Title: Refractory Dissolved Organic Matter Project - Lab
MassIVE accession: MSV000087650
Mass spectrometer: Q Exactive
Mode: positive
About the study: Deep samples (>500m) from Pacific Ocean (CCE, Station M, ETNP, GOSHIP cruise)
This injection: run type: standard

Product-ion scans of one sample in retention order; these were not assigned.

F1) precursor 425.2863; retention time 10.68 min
**Large (over 10%)** 425.289
**Small (up to 10%)** 407.293 109.100 123.116 327.195 393.281 369.208 135.117 149.132 95.085

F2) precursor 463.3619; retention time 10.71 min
**Large (over 10%)** 87.043
**Small (up to 10%)** 455.998 173.132 337.968 111.113 69.088 96.979 433.264 445.334 387.355

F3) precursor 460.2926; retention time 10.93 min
**Large (over 10%)** 404.205 242.211 348.143 210.185 403.202 347.140
**Small (up to 10%)** 291.077 292.080 211.188 243.213

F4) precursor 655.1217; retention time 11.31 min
**Large (over 10%)** 91.057 167.054 385.721 169.004 182.893 560.126 452.763 405.236 126.844 110.916

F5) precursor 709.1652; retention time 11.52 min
**Large (over 10%)** 709.165
**Small (up to 10%)** 185.027 664.620 673.976 479.680 484.423 509.823 248.011 272.144 57.081

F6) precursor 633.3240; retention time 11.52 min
**Large (over 10%)** 633.323
**Small (up to 10%)** 513.375 586.544 500.344 314.748 180.227 309.103 430.296 139.176 79.016

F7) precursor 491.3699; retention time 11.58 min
**Large (over 10%)** 491.368 210.184
**Small (up to 10%)** 227.211 420.991 458.334

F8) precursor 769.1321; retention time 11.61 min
**Large (over 10%)** 769.131
**Small (up to 10%)** 371.159 77.005 87.942 274.716 81.893 764.529 298.969 59.049 152.035

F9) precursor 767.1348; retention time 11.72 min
**Large (over 10%)** 767.130
**Small (up to 10%)** 115.149 667.294 493.736 112.981 60.055 596.164 396.025 69.073 442.138

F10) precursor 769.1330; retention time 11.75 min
**Large (over 10%)** 769.132 344.976
**Small (up to 10%)** 417.037 351.007 748.565 443.005 123.150 222.865 92.127 231.070

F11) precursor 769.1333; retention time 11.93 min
**Large (over 10%)** 769.129
**Small (up to 10%)** 726.543 407.118 681.689 674.745 418.435 441.535 93.094 491.168 286.158

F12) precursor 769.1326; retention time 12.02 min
**Large (over 10%)** 769.130
**Small (up to 10%)** 203.937 119.025 181.084 66.081 539.797 73.951 178.231 124.960 139.108

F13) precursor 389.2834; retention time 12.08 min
**Large (over 10%)** 389.284 265.159 264.151
**Small (up to 10%)** 125.876 69.070 122.839 78.105 347.695 122.924 335.699

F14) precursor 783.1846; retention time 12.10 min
**Large (over 10%)** 783.184
**Small (up to 10%)** 781.184 767.164 72.100 768.164 144.107

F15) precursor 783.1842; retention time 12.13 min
**Large (over 10%)** 783.183 385.179
**Small (up to 10%)** 154.946 175.098 369.275 192.237 472.775 148.907 207.112 128.071

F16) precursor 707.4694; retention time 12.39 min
**Large (over 10%)** 707.463 451.229 519.363 505.349 225.108 211.094
**Small (up to 10%)** 385.181 483.372 497.389 605.437

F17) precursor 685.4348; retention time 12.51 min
**Large (over 10%)** 685.433
**Small (up to 10%)** 670.408

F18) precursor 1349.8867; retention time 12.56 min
**Large (over 10%)** 686.436 687.440 685.433
**Small (up to 10%)** 727.472 350.093 654.303 1316.820 463.665 440.486 1336.372

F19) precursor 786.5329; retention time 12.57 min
**Large (over 10%)** 192.122 578.477 119.025 712.690 586.365 757.787 78.929 468.044 152.843 129.068

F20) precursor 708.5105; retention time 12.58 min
**Large (over 10%)** 495.264 551.326 607.387 439.202

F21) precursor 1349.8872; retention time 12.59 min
**Large (over 10%)** 686.436 687.440 685.433
**Small (up to 10%)** 200.098 597.815 506.909 200.149 201.015 1053.742 407.206

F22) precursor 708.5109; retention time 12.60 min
**Large (over 10%)** 551.326 495.264 607.388
**Small (up to 10%)** 439.202 663.448

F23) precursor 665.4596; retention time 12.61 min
**Large (over 10%)** 497.271 496.268 553.333 552.329 441.207 665.469 495.265 440.205
**Small (up to 10%)** 609.397 325.236

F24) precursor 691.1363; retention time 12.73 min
**Large (over 10%)** 691.136
**Small (up to 10%)** 97.945 214.241 631.766 369.833 449.234 89.938 557.248 73.918 348.289

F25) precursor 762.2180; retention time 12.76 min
**Large (over 10%)** 301.058 299.061 361.025 167.055 300.062 239.094 91.057 359.027 362.026 360.028

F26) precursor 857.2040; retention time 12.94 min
**Large (over 10%)** 857.203 855.205
**Small (up to 10%)** 218.103 158.081 842.197 433.925 567.300 342.770

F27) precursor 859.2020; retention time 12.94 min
**Large (over 10%)** 859.201
**Small (up to 10%)** 598.304 73.082 400.150 785.238 506.263 484.243 166.212 75.940 311.973

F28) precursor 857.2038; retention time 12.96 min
**Large (over 10%)** 857.203
**Small (up to 10%)** 855.202 158.080 218.102 273.938 487.204 694.218

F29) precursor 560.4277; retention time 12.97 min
**Large (over 10%)** 560.431 320.218 334.234
**Small (up to 10%)** 385.179 310.386 152.848 51.075 136.073 518.602 147.189

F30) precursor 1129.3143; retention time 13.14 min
**Large (over 10%)** 299.061 239.094 359.027 167.055 355.069 225.042 300.060 360.026 91.057 361.025
